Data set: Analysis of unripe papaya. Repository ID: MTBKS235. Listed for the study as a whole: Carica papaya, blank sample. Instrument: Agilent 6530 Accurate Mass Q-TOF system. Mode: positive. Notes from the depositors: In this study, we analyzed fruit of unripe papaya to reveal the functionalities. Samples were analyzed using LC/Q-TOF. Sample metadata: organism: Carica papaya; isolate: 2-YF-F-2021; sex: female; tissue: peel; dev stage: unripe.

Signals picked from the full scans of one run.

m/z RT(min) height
408.306 32.31 1.5e3
383.203 32.34 1.6e3
361.221 32.34 2.3e3
427.376 32.37 1.5e3
372.346 32.37 1.2e3
408.311 32.38 1.5e3
185.095 32.40 2.2e3
304.295 32.40 1.4e3
274.274 32.40 1.3e3
308.279 32.41 1.6e3
572.435 32.47 1.9e3
274.274 32.47 1.3e3
572.425 32.48 1.7e3
158.965 32.49 1.3e3
102.089 32.50 1.3e3
274.271 32.50 1.5e3
600.456 32.50 1.4e3
122.964 32.52 1.2e3
924.014 32.53 2.4e3
634.451 32.53 1.5e3
528.410 32.54 2.3e3
284.329 32.55 2.1e3
158.153 32.55 1.8e3
694.142 32.55 1.7e3
408.308 32.56 1.9e3
273.184 32.57 2.0e3
163.128 32.57 1.6e3
228.194 32.57 2.0e3
274.272 32.57 1.9e3
185.095 32.58 1.8e3
572.426 32.58 2.0e3
141.958 32.58 1.3e3
182.963 32.58 1.5e3
158.153 32.60 1.4e3
512.410 32.61 1.4e3
226.175 32.61 1.2e3
218.209 32.62 1.3e3
230.249 32.63 1.7e3
430.388 32.63 2.6e3
590.426 32.63 1.6e3
193.144 32.64 1.3e3
228.196 32.64 1.8e3
163.131 32.64 1.7e3
185.096 32.65 1.7e3
590.421 32.66 1.7e3
228.200 32.66 1.7e3
301.141 32.67 3.1e3
512.417 32.68 1.4e3
528.410 32.70 2.0e3
206.089 32.70 1.9e3
324.219 32.71 1.4e3
182.962 32.74 1.5e3
340.396 32.75 1.6e3
185.096 32.76 1.9e3
380.335 32.76 2.7e3
322.169 32.76 1.4e3
102.088 32.76 1.3e3
304.296 32.78 1.2e3
556.432 32.78 1.2e3
748.038 32.79 1.3e3
228.200 32.79 1.7e3
546.400 32.80 1.6e3
363.310 32.81 1.7e3
158.081 32.81 2.0e3
614.480 32.83 1.3e3
193.145 32.83 1.2e3
468.386 32.84 1.9e3
408.309 32.85 1.8e3
102.089 32.85 1.4e3
182.961 32.85 1.5e3
239.128 32.86 3.0e3
502.373 32.86 1.2e3
291.252 32.88 1.3e3
502.378 32.89 1.3e3
274.273 32.89 1.5e3
261.241 32.89 1.2e3
408.310 32.90 1.7e3
363.306 32.91 1.4e3
228.194 32.93 1.9e3
163.130 32.94 1.7e3
185.094 32.95 2.3e3
193.143 32.95 1.5e3
427.377 32.95 1.4e3
218.211 32.95 1.2e3
572.432 32.96 1.6e3
512.413 32.96 1.5e3
182.963 32.97 1.2e3
103.956 32.97 1.6e3
570.450 32.97 1.2e3
468.390 32.98 1.6e3
694.141 33.00 1.9e3
408.313 33.02 1.5e3
228.197 33.03 2.0e3
570.455 33.03 1.4e3
424.354 33.04 1.6e3
408.307 33.09 1.4e3
360.362 33.10 2.1e3
616.465 33.11 1.5e3
319.282 33.12 2.3e3
400.379 33.12 2.3e3
304.298 33.13 1.5e3
158.965 33.13 1.5e3
748.037 33.14 1.7e3
319.283 33.14 1.9e3
353.138 33.14 1.6e3
274.273 33.15 1.5e3
366.307 33.17 1.5e3
688.519 33.18 1.4e3
228.197 33.18 2.2e3
924.015 33.19 2.2e3
336.308 33.20 1.8e3
274.276 33.20 1.2e3
102.088 33.20 1.5e3
303.251 33.20 1.3e3
424.347 33.21 1.8e3
335.278 33.22 1.3e3
419.315 33.22 1.7e3
218.210 33.24 1.4e3
308.279 33.24 1.2e3
570.455 33.25 1.4e3
616.462 33.26 1.5e3
182.962 33.26 1.2e3
380.333 33.27 1.4e3
254.247 33.27 2.8e3
274.272 33.27 1.7e3
193.142 33.27 1.2e3
261.108 33.28 2.8e3
419.312 33.28 1.7e3
396.331 33.29 2.9e3
102.086 33.29 1.6e3
468.386 33.29 1.6e3
644.492 33.29 2.2e3
572.436 33.29 1.9e3
336.310 33.31 1.5e3
185.096 33.31 2.0e3
572.439 33.31 2.0e3
570.454 33.31 1.5e3
218.211 33.32 1.3e3
427.380 33.32 1.2e3
408.310 33.32 1.8e3
163.131 33.33 1.8e3
102.090 33.34 1.2e3
424.356 33.34 1.7e3
102.085 33.36 1.3e3
103.956 33.37 1.8e3
230.247 33.38 2.1e3
427.376 33.38 1.6e3
526.428 33.38 1.8e3
149.024 33.39 1.7e3
149.027 33.40 1.4e3
408.309 33.41 1.7e3
484.384 33.42 2.7e3
185.094 33.43 2.1e3
391.285 33.44 1.4e3
336.310 33.44 1.3e3
284.334 33.44 1.5e3
182.962 33.44 1.2e3
274.272 33.48 1.4e3
149.022 33.49 1.4e3
163.132 33.49 1.6e3
284.330 33.50 1.9e3
572.436 33.51 1.9e3
308.279 33.52 1.4e3
275.260 33.53 2.0e3
308.283 33.53 1.4e3
149.026 33.53 1.3e3
468.389 33.53 1.3e3
185.099 33.54 1.5e3
557.441 33.55 1.4e3
313.368 33.56 1.6e3
386.399 33.56 1.5e3
279.161 33.57 1.8e3
424.358 33.57 1.7e3
319.282 33.58 1.4e3
102.087 33.60 1.4e3
336.309 33.60 1.3e3
149.028 33.61 1.4e3
313.366 33.61 1.3e3
335.277 33.61 1.2e3
228.197 33.62 1.9e3
185.093 33.63 1.8e3
182.963 33.63 1.5e3
218.210 33.63 1.4e3
163.130 33.63 1.9e3
380.332 33.63 1.6e3
482.403 33.64 1.8e3
924.015 33.64 2.3e3
424.353 33.64 1.7e3
526.429 33.65 1.4e3
158.081 33.68 2.1e3
694.140 33.68 2.0e3
274.272 33.68 1.6e3
336.302 33.68 1.8e3
391.284 33.68 1.4e3
408.309 33.69 1.7e3
748.037 33.69 1.5e3
513.418 33.70 1.9e3
482.406 33.71 1.7e3
279.162 33.71 1.5e3
279.159 33.72 1.6e3
